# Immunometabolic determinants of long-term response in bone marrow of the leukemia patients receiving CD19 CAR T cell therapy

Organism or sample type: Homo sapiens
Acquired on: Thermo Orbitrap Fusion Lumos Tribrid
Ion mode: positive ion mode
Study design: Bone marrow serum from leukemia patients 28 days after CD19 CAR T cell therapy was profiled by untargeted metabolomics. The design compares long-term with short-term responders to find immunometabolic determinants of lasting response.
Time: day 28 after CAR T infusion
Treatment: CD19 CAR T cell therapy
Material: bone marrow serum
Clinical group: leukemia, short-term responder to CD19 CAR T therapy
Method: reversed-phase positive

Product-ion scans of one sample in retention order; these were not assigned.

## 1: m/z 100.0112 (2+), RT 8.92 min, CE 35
#mass/charge | intensity %
178.2890 | 100.0
55.0540 | 93.1
43.0177 | 75.5
58.0285 | 64.2
44.0129 | 54.6
56.0492 | 54.3
55.0176 | 49.1
72.0441 | 40.4
72.0804 | 40.2
44.0493 | 29.3
42.0336 | 24.7
58.0649 | 23.7
82.0649 | 21.1
83.0851 | 17.8
50.7265 | 16.4
77.0414 | 15.0
108.7709 | 13.8
77.4468 | 13.5
50.7249 | 13.5
61.0103 | 13.3
44.9833 | 13.1
82.0284 | 12.8
69.1455 | 12.2
83.0125 | 12.0
185.7696 | 11.8
92.8010 | 11.7
44.0211 | 11.4
92.9575 | 11.3

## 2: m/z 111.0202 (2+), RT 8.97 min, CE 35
#mass/charge | intensity %
88.5028 | 100.0
100.0108 | 75.4
116.9615 | 62.4
97.5081 | 41.0
134.9720 | 31.7
42.0337 | 31.0
75.9351 | 13.7
157.9880 | 11.5
97.0092 | 5.0
93.9456 | 4.6
58.9324 | 4.0
115.9637 | 3.7

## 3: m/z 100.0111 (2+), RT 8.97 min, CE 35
#mass/charge | intensity %
43.0177 | 100.0
55.0540 | 65.0
44.0129 | 47.8
58.0285 | 36.7
56.0492 | 36.2
55.0176 | 33.4
72.0805 | 31.9
72.0442 | 30.5
178.2839 | 25.0
44.0493 | 21.7
82.0650 | 21.5
178.2928 | 20.2
69.0334 | 19.5
42.0337 | 18.4
50.7255 | 17.4
58.0650 | 16.8
83.0124 | 14.6
83.0853 | 13.9
59.0310 | 12.6
53.0385 | 12.6
44.0210 | 12.4
79.0540 | 11.7
81.0695 | 11.6
77.0414 | 11.2
115.9261 | 11.1
42.6023 | 11.1
109.3359 | 10.7
57.0697 | 10.3

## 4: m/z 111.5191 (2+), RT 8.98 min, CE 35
#mass/charge | intensity %
88.5029 | 100.0
116.9615 | 54.9
100.0108 | 30.2
42.0337 | 21.6
97.5081 | 16.1
75.9351 | 11.3
134.9720 | 10.8
111.5188 | 3.6
89.0045 | 3.5

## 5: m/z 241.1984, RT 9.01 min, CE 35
#mass/charge | intensity %
75.0258 | 100.0
93.0363 | 71.9
116.0523 | 7.1
241.1979 | 3.7
115.0571 | 3.5
59.0309 | 3.0

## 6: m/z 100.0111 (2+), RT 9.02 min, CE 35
#mass/charge | intensity %
43.0177 | 100.0
55.0540 | 95.0
44.0129 | 75.3
178.2871 | 70.9
56.0493 | 59.1
72.0441 | 52.6
58.0285 | 39.4
82.0648 | 35.2
55.0177 | 35.1
72.0805 | 33.2
83.0853 | 29.9
50.7256 | 29.7
42.0337 | 28.4
58.0650 | 25.3
41.0385 | 23.0
77.0416 | 22.3
83.0123 | 20.5
93.0364 | 18.5
64.1496 | 17.7
121.0460 | 17.4
156.9308 | 17.0
182.1293 | 16.9
109.1217 | 16.5
90.4993 | 15.9
59.0310 | 15.9
165.4980 | 15.5
72.5795 | 15.5
102.2868 | 15.4

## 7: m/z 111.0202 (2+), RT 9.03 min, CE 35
#mass/charge | intensity %
88.5030 | 100.0
100.0110 | 74.9
116.9617 | 70.5
97.5082 | 41.1
134.9723 | 37.4
42.0337 | 32.6
157.9883 | 14.9
75.9352 | 13.0
115.9638 | 4.4
93.9457 | 4.0
58.9324 | 3.9
43.0177 | 3.6
97.0093 | 3.4
79.4975 | 3.2
91.0056 | 3.1

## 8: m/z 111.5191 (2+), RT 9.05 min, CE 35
#mass/charge | intensity %
88.5029 | 100.0
116.9615 | 64.8
100.0108 | 34.9
42.0337 | 23.5
97.5081 | 18.2
75.9351 | 12.9
134.9720 | 12.8
111.5188 | 5.3
93.9456 | 4.0
157.9880 | 3.8
58.9324 | 3.2

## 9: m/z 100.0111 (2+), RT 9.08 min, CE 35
#mass/charge | intensity %
43.0177 | 100.0
55.0540 | 75.7
178.2898 | 42.4
56.0492 | 38.2
58.0285 | 36.9
72.0440 | 34.8
72.0805 | 30.1
42.0336 | 28.7
44.0129 | 27.0
68.9943 | 21.3
44.0493 | 19.8
55.0176 | 19.5
58.0649 | 19.3
41.0384 | 16.9
77.0415 | 15.9
50.7255 | 15.8
83.0853 | 13.3
83.0125 | 13.1
82.0648 | 12.8
46.3552 | 11.6
79.0538 | 10.9
43.0437 | 10.3
81.0695 | 10.3
128.1931 | 10.3
57.0446 | 10.1
82.0285 | 9.8
42.3232 | 9.5
81.8371 | 9.4

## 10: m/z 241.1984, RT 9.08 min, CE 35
#mass/charge | intensity %
75.0258 | 100.0
93.0363 | 66.7
116.0522 | 7.6
115.0570 | 3.9
241.1977 | 3.0

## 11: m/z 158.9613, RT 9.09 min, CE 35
#mass/charge | intensity %
76.9327 | 100.0
117.9592 | 39.9
94.9432 | 31.3
55.9342 | 19.5
59.9300 | 14.4
72.9369 | 9.2
75.9351 | 7.7
72.0805 | 5.1
75.0258 | 5.1
72.0441 | 4.9
43.0177 | 4.4
46.0286 | 4.1
102.0909 | 4.0
91.0540 | 3.6
131.0851 | 3.4
114.9712 | 3.2
71.9292 | 3.0

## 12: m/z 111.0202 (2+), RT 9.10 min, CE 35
#mass/charge | intensity %
88.5030 | 100.0
100.0110 | 72.8
116.9617 | 64.4
97.5083 | 38.4
134.9723 | 32.3
42.0337 | 31.8
75.9352 | 12.5
157.9883 | 12.2
97.0094 | 3.9
93.9458 | 3.4
58.9325 | 3.1
79.4976 | 3.0

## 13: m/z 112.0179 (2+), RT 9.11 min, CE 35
#mass/charge | intensity %
88.5029 | 100.0
116.9615 | 62.4
100.0108 | 36.7
97.5081 | 24.9
42.0337 | 24.5
134.9720 | 15.2
75.9351 | 12.6
157.9880 | 4.6
89.0045 | 4.6
58.9324 | 3.9
93.9456 | 3.4

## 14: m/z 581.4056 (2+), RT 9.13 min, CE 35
#mass/charge | intensity %
89.0593 | 100.0
133.0854 | 53.4
145.1218 | 46.6
177.1115 | 24.9
189.1481 | 23.9
581.4061 | 19.3
87.0437 | 15.6
101.0956 | 14.3
117.0905 | 13.5
191.1271 | 12.8
572.8915 | 12.4
178.2863 | 10.8
103.0751 | 10.6
147.1013 | 10.4
271.6985 | 10.3
242.6768 | 9.1
131.1062 | 8.6
221.1377 | 8.6
264.6904 | 8.5
293.7122 | 8.0
203.1639 | 5.9
880.5887 | 5.9
309.6937 | 5.7
178.2946 | 5.6
249.6850 | 5.6
170.7849 | 5.3
738.1476 | 5.2
227.6722 | 5.1

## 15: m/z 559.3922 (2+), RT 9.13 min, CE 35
#mass/charge | intensity %
89.0593 | 100.0
133.0854 | 38.2
145.1218 | 30.3
177.1117 | 16.7
87.0437 | 16.2
189.1480 | 14.5
149.6103 | 13.1
101.0957 | 12.0
149.6205 | 10.5
559.3887 | 9.5
117.0906 | 8.8
103.0749 | 8.5
149.6003 | 7.8
131.1062 | 7.6
147.1010 | 7.6
101.0593 | 7.2
191.1271 | 6.8
149.6306 | 6.2
550.8779 | 5.2
271.6984 | 5.1
264.6899 | 5.0
242.6770 | 4.2
129.0906 | 4.2
203.1634 | 4.2
249.6851 | 4.1
221.1376 | 3.7
90.0628 | 3.7
146.1254 | 3.5

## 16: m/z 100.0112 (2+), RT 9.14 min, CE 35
#mass/charge | intensity %
55.0540 | 100.0
43.0177 | 81.5
178.2885 | 60.0
56.0492 | 55.0
44.0129 | 52.0
58.0285 | 48.9
72.0805 | 47.4
55.0176 | 38.0
77.0414 | 36.2
42.0337 | 32.7
72.0441 | 30.6
44.0211 | 29.2
44.0493 | 26.7
50.7255 | 25.6
82.0648 | 23.9
83.0127 | 20.5
58.0650 | 18.3
83.0854 | 16.5
41.0385 | 15.9
70.0647 | 15.8
193.6434 | 15.1
57.0446 | 15.0
84.0035 | 14.4
69.9880 | 14.0
118.6994 | 13.7
75.9553 | 13.1
51.8004 | 12.9
82.0285 | 12.7

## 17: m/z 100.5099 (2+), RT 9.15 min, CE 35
#mass/charge | intensity %
60.0442 | 100.0
43.0177 | 66.1
59.0602 | 29.3
55.0540 | 14.8
42.0337 | 9.8
44.0129 | 5.2
58.0285 | 5.1
178.2902 | 5.1
56.0493 | 5.0
72.0805 | 4.7
55.0176 | 3.6
72.0441 | 3.6

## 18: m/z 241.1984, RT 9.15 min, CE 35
#mass/charge | intensity %
75.0258 | 100.0
93.0363 | 72.0
116.0523 | 7.4
241.1975 | 4.4
115.0570 | 4.1

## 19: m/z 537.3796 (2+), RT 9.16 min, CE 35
#mass/charge | intensity %
89.0594 | 100.0
133.0855 | 38.8
145.1219 | 31.8
177.1117 | 15.0
101.0957 | 13.4
189.1481 | 11.9
178.2863 | 11.2
87.0438 | 11.0
103.0750 | 8.9
191.1275 | 8.3
131.1062 | 8.1
147.1012 | 7.6
537.3788 | 7.6
249.6850 | 7.3
117.0907 | 7.2
528.8658 | 7.0
271.6983 | 5.8
203.1635 | 5.7
101.0594 | 5.3
242.6771 | 5.0
529.3671 | 4.6
264.6902 | 4.1
159.1376 | 4.0
184.0730 | 3.8
83.0853 | 3.8
129.0905 | 3.3
131.0700 | 3.3
708.4749 | 3.3

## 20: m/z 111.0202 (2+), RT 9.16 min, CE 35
#mass/charge | intensity %
88.5030 | 100.0
100.0109 | 72.7
116.9617 | 70.9
97.5082 | 38.5
134.9723 | 36.3
42.0337 | 31.9
75.9351 | 13.7
157.9883 | 13.0
115.9638 | 4.1
58.9324 | 4.1
93.9457 | 3.9
97.0093 | 3.5
79.4975 | 3.1

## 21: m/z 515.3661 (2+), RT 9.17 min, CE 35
#mass/charge | intensity %
89.0594 | 100.0
133.0855 | 35.2
145.1220 | 34.6
177.1118 | 16.5
101.0957 | 16.3
189.1482 | 12.6
87.0438 | 12.0
191.1274 | 7.9
103.0750 | 7.9
147.1012 | 7.7
117.0906 | 7.4
131.1063 | 7.1
101.0594 | 6.6
249.6851 | 5.2
203.1637 | 4.9
83.0852 | 4.5
242.6774 | 4.4
506.8513 | 3.8
159.1375 | 3.7
129.0906 | 3.6
90.0627 | 3.3
515.3648 | 3.3

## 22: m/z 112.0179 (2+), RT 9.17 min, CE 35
#mass/charge | intensity %
88.5030 | 100.0
100.0110 | 77.4
116.9617 | 73.7
134.9723 | 37.6
97.5083 | 36.5
42.0337 | 32.4
75.9352 | 15.4
157.9884 | 15.3
93.9457 | 4.8
58.9324 | 4.6
89.0046 | 4.3
100.5127 | 4.0
79.4976 | 3.3

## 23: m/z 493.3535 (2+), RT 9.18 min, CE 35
#mass/charge | intensity %
89.0594 | 100.0
145.1219 | 38.6
133.0855 | 34.8
101.0957 | 15.8
189.1481 | 15.7
177.1116 | 13.6
87.0437 | 11.8
131.1062 | 9.4
191.1273 | 9.3
103.0750 | 8.9
147.1012 | 8.8
178.2875 | 8.0
117.0906 | 7.7
101.0594 | 6.7
203.1637 | 6.7
83.0852 | 5.8
484.8396 | 5.6
271.6981 | 4.6
242.6771 | 4.5
249.6849 | 4.5
429.1378 | 4.3
424.1328 | 4.2
129.0905 | 4.1
159.1375 | 4.0
90.0627 | 3.9
485.3400 | 3.7
87.0801 | 3.6
146.1254 | 3.4

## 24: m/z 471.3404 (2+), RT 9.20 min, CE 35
#mass/charge | intensity %
89.0594 | 100.0
145.1219 | 34.5
133.0855 | 30.1
101.0957 | 15.8
189.1481 | 13.0
87.0438 | 11.8
177.1116 | 11.5
147.1012 | 10.1
191.1273 | 9.6
103.0750 | 8.2
131.1063 | 8.2
117.0906 | 6.7
83.0852 | 5.8
101.0594 | 5.6
149.6101 | 5.3
149.6204 | 4.9
203.1634 | 4.4
129.0906 | 4.2
90.0627 | 3.9
249.6846 | 3.9
271.6983 | 3.4
87.0802 | 3.1
235.1538 | 3.1

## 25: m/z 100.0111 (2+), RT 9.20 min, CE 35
#mass/charge | intensity %
43.0177 | 100.0
55.0540 | 79.0
56.0492 | 42.5
178.2895 | 41.1
44.0129 | 39.4
58.0285 | 33.7
55.0175 | 30.2
72.0805 | 26.2
72.0442 | 24.3
44.0493 | 22.0
42.0337 | 19.4
82.0648 | 18.1
77.0415 | 17.6
83.0854 | 16.3
83.0125 | 14.6
146.6580 | 13.9
58.0650 | 12.7
94.3861 | 12.4
146.6647 | 11.6
50.7249 | 11.3
68.9944 | 11.3
126.6550 | 11.2
44.0211 | 10.8
191.6924 | 10.2
70.0650 | 10.1
52.2040 | 10.0
44.7873 | 9.7
82.2027 | 9.5

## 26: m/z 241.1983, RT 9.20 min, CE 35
#mass/charge | intensity %
75.0258 | 100.0
93.0363 | 70.0
116.0522 | 7.1
115.0569 | 4.5
241.1977 | 3.9
59.0309 | 3.1

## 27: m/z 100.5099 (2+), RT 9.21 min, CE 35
#mass/charge | intensity %
60.0441 | 100.0
43.0177 | 52.5
59.0601 | 19.8
55.0540 | 9.3
178.2913 | 8.9
42.0337 | 8.5
44.0129 | 3.9
56.0492 | 3.4
58.0285 | 3.0

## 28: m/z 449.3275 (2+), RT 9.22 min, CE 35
#mass/charge | intensity %
89.0594 | 100.0
145.1219 | 33.2
133.0855 | 24.4
101.0957 | 13.4
189.1481 | 12.9
177.1118 | 10.0
87.0438 | 9.7
103.0750 | 9.5
191.1274 | 8.8
147.1012 | 7.8
131.1063 | 7.7
117.0907 | 5.9
149.6188 | 5.8
149.6084 | 5.6
101.0594 | 5.4
203.1636 | 5.1
83.0853 | 3.9
129.0906 | 3.9
149.5988 | 3.5
87.0801 | 3.4
149.6288 | 3.3
90.0627 | 3.2

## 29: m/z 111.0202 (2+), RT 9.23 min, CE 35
#mass/charge | intensity %
88.5030 | 100.0
100.0109 | 73.2
116.9617 | 66.7
97.5082 | 33.3
134.9723 | 31.9
42.0337 | 30.8
75.9352 | 13.5
157.9883 | 13.2
93.9457 | 4.1
97.0094 | 3.5
58.9324 | 3.3
115.9639 | 3.1
79.4975 | 3.1

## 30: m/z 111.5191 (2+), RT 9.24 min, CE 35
#mass/charge | intensity %
88.5029 | 100.0
116.9615 | 63.9
100.0108 | 38.1
42.0337 | 26.2
97.5081 | 22.0
134.9721 | 15.1
75.9351 | 13.3
111.5188 | 5.7
157.9880 | 4.7
58.9324 | 3.7
93.9456 | 3.3

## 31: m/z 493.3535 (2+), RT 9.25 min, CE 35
#mass/charge | intensity %
89.0594 | 100.0
133.0855 | 50.2
159.1375 | 23.9
177.1117 | 19.5
103.0750 | 16.7
145.1219 | 16.5
101.0957 | 15.5
87.0438 | 12.6
203.1637 | 11.3
149.6157 | 10.2
147.1012 | 10.0
429.1383 | 9.5
191.1271 | 9.1
101.0594 | 8.8
149.6052 | 7.7
131.1062 | 7.3
83.0852 | 7.1
406.1221 | 6.9
149.6258 | 6.3
115.1113 | 6.3
87.0801 | 6.1
117.0906 | 5.6
189.1481 | 5.5
424.1330 | 5.0
129.0906 | 4.8
149.5957 | 4.7
388.1107 | 4.6
452.1541 | 4.4

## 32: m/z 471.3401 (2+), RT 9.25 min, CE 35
#mass/charge | intensity %
89.0594 | 100.0
133.0855 | 43.0
145.1220 | 21.3
159.1376 | 20.5
103.0750 | 16.2
177.1118 | 14.7
101.0958 | 13.5
87.0438 | 11.9
203.1638 | 11.7
147.1012 | 10.1
191.1274 | 7.8
131.1063 | 7.1
87.0802 | 7.1
101.0594 | 6.7
178.2908 | 5.7
117.0907 | 5.5
115.1114 | 5.2
189.1482 | 4.9
83.0852 | 4.3
235.1537 | 4.1
462.8263 | 3.7
131.0698 | 3.4
454.3441 | 3.3
205.1428 | 3.3
620.4208 | 3.2
129.0905 | 3.1
664.4469 | 3.0

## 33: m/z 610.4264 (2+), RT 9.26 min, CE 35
#mass/charge | intensity %
89.0594 | 100.0
133.0854 | 52.5
145.1219 | 52.0
610.4250 | 24.8
189.1481 | 23.3
177.1117 | 21.1
149.6164 | 17.3
101.0957 | 14.5
149.6060 | 14.0
147.1011 | 13.4
191.1274 | 12.6
87.0438 | 12.4
117.0906 | 10.8
149.6265 | 10.3
131.1061 | 9.3
103.0750 | 8.7
149.5964 | 8.4
242.6777 | 7.3
101.0594 | 7.3
249.6848 | 7.0
602.4144 | 6.4
129.0905 | 6.4
293.7120 | 6.4
286.7034 | 6.2
161.1172 | 6.1
601.9123 | 6.0
264.6901 | 5.5
221.1378 | 5.3

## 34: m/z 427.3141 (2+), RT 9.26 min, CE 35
#mass/charge | intensity %
89.0594 | 100.0
133.0855 | 32.4
145.1220 | 28.9
101.0957 | 15.5
255.0564 | 13.3
103.0750 | 12.6
189.1481 | 11.4
87.0438 | 11.2
203.1637 | 10.6
191.1274 | 10.4
147.1012 | 10.1
177.1118 | 8.6
131.1063 | 7.6
159.1375 | 7.2
101.0594 | 7.0
83.0852 | 6.9
191.0851 | 6.6
87.0802 | 5.1
117.0907 | 5.0
129.0906 | 4.8
178.2926 | 4.7
123.0800 | 4.6
273.0672 | 4.1

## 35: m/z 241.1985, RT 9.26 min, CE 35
#mass/charge | intensity %
75.0258 | 100.0
93.0363 | 72.1
116.0522 | 9.5
115.0570 | 4.4
241.1977 | 3.9

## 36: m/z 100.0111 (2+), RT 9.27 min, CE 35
#mass/charge | intensity %
55.0540 | 100.0
43.0177 | 80.1
58.0285 | 47.5
72.0805 | 39.6
56.0492 | 35.1
72.0441 | 32.5
58.0648 | 32.5
44.0129 | 31.4
55.0177 | 31.3
83.0852 | 25.7
44.0494 | 22.9
77.0416 | 22.5
178.2861 | 22.0
68.9945 | 21.9
82.0648 | 20.9
83.0126 | 17.2
42.0337 | 16.0
44.0210 | 13.2
41.0385 | 12.0
47.3475 | 11.7
82.7666 | 11.5
54.8476 | 11.5
67.9887 | 10.8
75.0258 | 10.8
133.9978 | 10.6
80.0004 | 10.6
91.5675 | 10.5
63.0619 | 10.3

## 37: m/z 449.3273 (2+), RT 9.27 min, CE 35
#mass/charge | intensity %
89.0593 | 100.0
133.0854 | 41.3
159.1374 | 19.7
145.1218 | 17.2
103.0749 | 15.1
101.0956 | 13.9
203.1636 | 13.1
87.0437 | 12.7
177.1116 | 12.5
147.1010 | 10.1
191.1272 | 9.7
85.0280 | 9.4
131.1062 | 8.4
149.6126 | 7.8
83.0852 | 7.4
101.0592 | 6.9
87.0800 | 6.7
149.6229 | 5.5
149.6025 | 4.9
117.0905 | 4.5
115.1113 | 4.3
189.1480 | 3.7
129.0904 | 3.6
90.0626 | 3.6
620.4193 | 3.5
95.0852 | 3.4
81.0695 | 3.3
149.6325 | 3.2

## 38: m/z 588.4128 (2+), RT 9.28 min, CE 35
#mass/charge | intensity %
89.0593 | 100.0
133.0854 | 55.3
145.1218 | 42.1
189.1480 | 24.9
177.1117 | 21.8
588.4119 | 16.1
101.0957 | 14.9
147.1011 | 14.1
87.0437 | 13.1
191.1272 | 13.1
103.0749 | 11.3
117.0905 | 11.0
131.1062 | 10.4
101.0593 | 9.8
271.6982 | 8.0
249.6849 | 7.6
203.1634 | 7.6
242.6770 | 6.9
129.0905 | 6.8
580.4024 | 6.3
579.8997 | 5.5
235.1535 | 5.2
104.1064 | 5.2
178.2854 | 4.8
205.1427 | 4.5
221.1376 | 4.3
159.1374 | 4.0
161.1170 | 3.9

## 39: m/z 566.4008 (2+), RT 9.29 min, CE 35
#mass/charge | intensity %
89.0594 | 100.0
133.0855 | 36.5
145.1219 | 36.5
189.1481 | 19.9
177.1118 | 16.4
101.0957 | 12.9
87.0438 | 11.7
103.0750 | 9.2
117.0906 | 9.1
191.1274 | 9.0
147.1012 | 8.9
566.3989 | 8.6
131.1063 | 8.3
178.2887 | 7.5
242.6774 | 6.4
271.6979 | 6.1
101.0593 | 6.0
249.6850 | 5.7
557.8859 | 5.4
129.0906 | 4.8
83.0853 | 4.7
558.3875 | 4.5
205.1430 | 4.4
264.6898 | 4.1
203.1637 | 3.8
161.1169 | 3.4
175.1324 | 3.3
87.0802 | 3.1

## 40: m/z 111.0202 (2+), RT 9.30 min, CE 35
#mass/charge | intensity %
88.5030 | 100.0
100.0109 | 83.4
116.9617 | 73.8
97.5083 | 41.1
134.9723 | 39.5
42.0337 | 33.0
157.9883 | 17.0
75.9351 | 13.2
58.9325 | 3.9
97.0093 | 3.8
93.9457 | 3.7
115.9639 | 3.7
91.0055 | 3.4
79.4975 | 3.2

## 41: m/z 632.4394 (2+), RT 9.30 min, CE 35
#mass/charge | intensity %
89.0594 | 100.0
133.0855 | 79.5
632.4381 | 39.4
149.6166 | 29.5
177.1118 | 26.9
149.6062 | 24.9
145.1218 | 20.7
147.1011 | 19.3
149.6266 | 18.9
159.1374 | 17.2
87.0438 | 16.2
149.5967 | 14.1
203.1637 | 14.0
117.0905 | 13.5
101.0593 | 13.0
103.0749 | 12.7
191.1273 | 12.0
235.1530 | 11.8
101.0957 | 11.6
623.9240 | 11.3
131.1063 | 10.9
178.2905 | 9.0
149.6350 | 8.6
129.0905 | 8.1
293.7101 | 7.6
323.2065 | 7.4
149.5881 | 7.3
278.7055 | 7.1

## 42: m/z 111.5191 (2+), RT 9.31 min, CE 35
#mass/charge | intensity %
88.5029 | 100.0
116.9616 | 67.6
100.0109 | 39.0
42.0337 | 28.0
97.5082 | 22.4
134.9721 | 16.5
75.9351 | 13.2
111.5188 | 6.6
157.9880 | 4.9
58.9324 | 4.0
89.0046 | 3.8
93.9456 | 3.1

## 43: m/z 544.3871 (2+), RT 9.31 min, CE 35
#mass/charge | intensity %
89.0595 | 100.0
145.1221 | 34.1
133.0857 | 32.9
184.0732 | 25.0
101.0958 | 16.2
177.1121 | 14.7
189.1485 | 14.5
87.0438 | 12.1
104.1067 | 10.8
103.0751 | 10.3
147.1014 | 9.4
191.1277 | 8.4
485.2642 | 8.2
101.0594 | 7.9
131.1064 | 7.6
117.0907 | 7.6
249.6853 | 7.0
544.3875 | 6.5
271.6987 | 5.4
83.0853 | 5.2
503.2665 | 4.6
205.1432 | 4.5
535.8755 | 4.2
178.2909 | 4.1
203.1640 | 3.8
242.6777 | 3.8
87.0802 | 3.7
129.0907 | 3.7

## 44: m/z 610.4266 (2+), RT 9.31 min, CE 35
#mass/charge | intensity %
89.0593 | 100.0
133.0854 | 68.1
145.1218 | 34.8
610.4247 | 31.6
177.1116 | 26.9
149.6181 | 24.2
159.1376 | 23.4
149.6078 | 22.3
203.1635 | 18.8
87.0437 | 17.4
149.6277 | 15.1
149.5983 | 14.2
101.0957 | 14.2
147.1012 | 13.3
103.0749 | 13.0
189.1479 | 12.0
191.1272 | 11.4
249.6839 | 10.3
601.9149 | 9.7
129.0907 | 8.8
117.0905 | 8.8
101.0594 | 8.5
279.1785 | 8.5
221.1381 | 8.3
131.1064 | 8.2
235.1538 | 8.2
278.7054 | 7.8
149.6367 | 7.5

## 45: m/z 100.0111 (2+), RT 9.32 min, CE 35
#mass/charge | intensity %
43.0177 | 100.0
55.0540 | 87.5
178.2918 | 78.4
44.0129 | 47.4
72.0804 | 46.9
58.0285 | 41.9
72.0441 | 41.8
42.0336 | 38.1
56.0493 | 37.4
55.0177 | 32.3
50.7253 | 24.4
83.0853 | 22.4
178.2825 | 22.3
77.0416 | 20.8
82.0284 | 20.1
44.0494 | 16.7
83.0125 | 16.1
82.0647 | 15.7
44.0211 | 14.9
79.0209 | 14.8
58.0649 | 14.8
75.0256 | 14.3
41.0385 | 13.8
68.9945 | 13.3
178.3207 | 12.7
41.4437 | 12.3
93.0019 | 11.6
75.1211 | 11.4

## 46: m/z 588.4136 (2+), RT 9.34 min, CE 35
#mass/charge | intensity %
89.0593 | 100.0
133.0854 | 81.0
177.1117 | 33.1
145.1218 | 31.1
159.1374 | 26.8
588.4106 | 26.4
101.0957 | 19.9
103.0749 | 19.0
191.1272 | 18.1
203.1637 | 15.8
87.0437 | 15.1
131.1061 | 12.7
101.0593 | 12.7
147.1010 | 12.1
189.1479 | 11.7
235.1530 | 8.6
117.0907 | 8.3
129.0906 | 7.9
271.6978 | 7.9
104.1065 | 7.4
278.7051 | 6.8
249.6846 | 6.0
796.5211 | 5.3
580.3995 | 5.2
279.1787 | 5.1
579.8998 | 5.1
256.6926 | 5.1
221.1382 | 5.0

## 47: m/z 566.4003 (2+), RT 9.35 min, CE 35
#mass/charge | intensity %
89.0594 | 100.0
133.0856 | 48.0
145.1219 | 24.9
159.1375 | 20.3
177.1118 | 17.2
103.0750 | 15.6
87.0438 | 14.9
203.1638 | 13.1
101.0958 | 12.3
178.2880 | 11.6
566.3991 | 11.0
147.1012 | 10.2
101.0593 | 9.7
131.1062 | 9.2
191.1275 | 8.5
557.8855 | 7.9
117.0906 | 7.3
189.1483 | 7.3
87.0801 | 6.4
83.0852 | 5.3
249.6850 | 5.2
278.7057 | 5.1
242.6775 | 4.6
766.5136 | 4.4
129.0906 | 4.4
256.6930 | 4.0
115.1113 | 3.8
235.1536 | 3.7

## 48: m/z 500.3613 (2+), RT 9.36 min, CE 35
#mass/charge | intensity %
89.0594 | 100.0
145.1221 | 39.1
133.0857 | 30.2
101.0958 | 15.8
189.1484 | 15.4
177.1120 | 11.0
147.1013 | 10.9
191.1276 | 10.4
87.0438 | 9.3
103.0751 | 9.1
131.1064 | 7.8
101.0594 | 6.6
117.0907 | 6.5
203.1640 | 6.2
83.0852 | 5.1
491.8485 | 4.5
205.1432 | 4.1
271.6987 | 4.0
87.0802 | 3.9
249.6856 | 3.9
159.1377 | 3.8
492.3503 | 3.6
129.0908 | 3.5
178.2872 | 3.5
278.7060 | 3.4

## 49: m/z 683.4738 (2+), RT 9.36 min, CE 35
#mass/charge | intensity %
133.0854 | 100.0
145.1218 | 82.2
683.4728 | 79.4
177.1117 | 41.7
189.1480 | 31.9
101.0956 | 24.5
149.6147 | 23.1
117.0906 | 20.7
191.1273 | 19.0
131.1062 | 18.7
147.1011 | 18.5
149.6046 | 16.4
149.6250 | 15.2
101.0593 | 13.8
103.0749 | 12.6
242.6773 | 11.6
264.6902 | 11.4
271.6978 | 10.4
221.1383 | 10.3
293.7113 | 10.2
129.0904 | 9.7
249.6844 | 8.8
674.9576 | 8.6
149.5947 | 8.4
161.1166 | 7.9
203.1636 | 7.9
235.1538 | 7.5
675.4612 | 6.8

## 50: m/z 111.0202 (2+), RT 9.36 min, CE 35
#mass/charge | intensity %
88.5030 | 100.0
100.0110 | 76.6
116.9617 | 76.1
134.9723 | 41.9
97.5082 | 38.1
42.0337 | 35.3
157.9884 | 16.5
75.9352 | 14.6
93.9457 | 4.5
58.9324 | 4.0
79.4975 | 3.2

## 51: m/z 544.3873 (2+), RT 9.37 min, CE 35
#mass/charge | intensity %
89.0594 | 100.0
133.0855 | 43.8
184.0730 | 20.9
145.1219 | 20.1
177.1118 | 16.7
159.1375 | 16.1
103.0750 | 14.6
87.0437 | 13.9
101.0957 | 12.8
203.1638 | 10.9
147.1012 | 10.8
191.1274 | 10.0
104.1066 | 10.0
485.2624 | 8.5
178.2859 | 8.4
101.0594 | 7.8
189.1482 | 7.7
535.8730 | 7.0
131.1063 | 7.0
117.0906 | 6.5
249.6849 | 6.0
256.6926 | 5.4
536.3746 | 5.1
83.0852 | 4.8
87.0800 | 4.3
129.0907 | 3.7
544.3860 | 3.7
235.1538 | 3.5
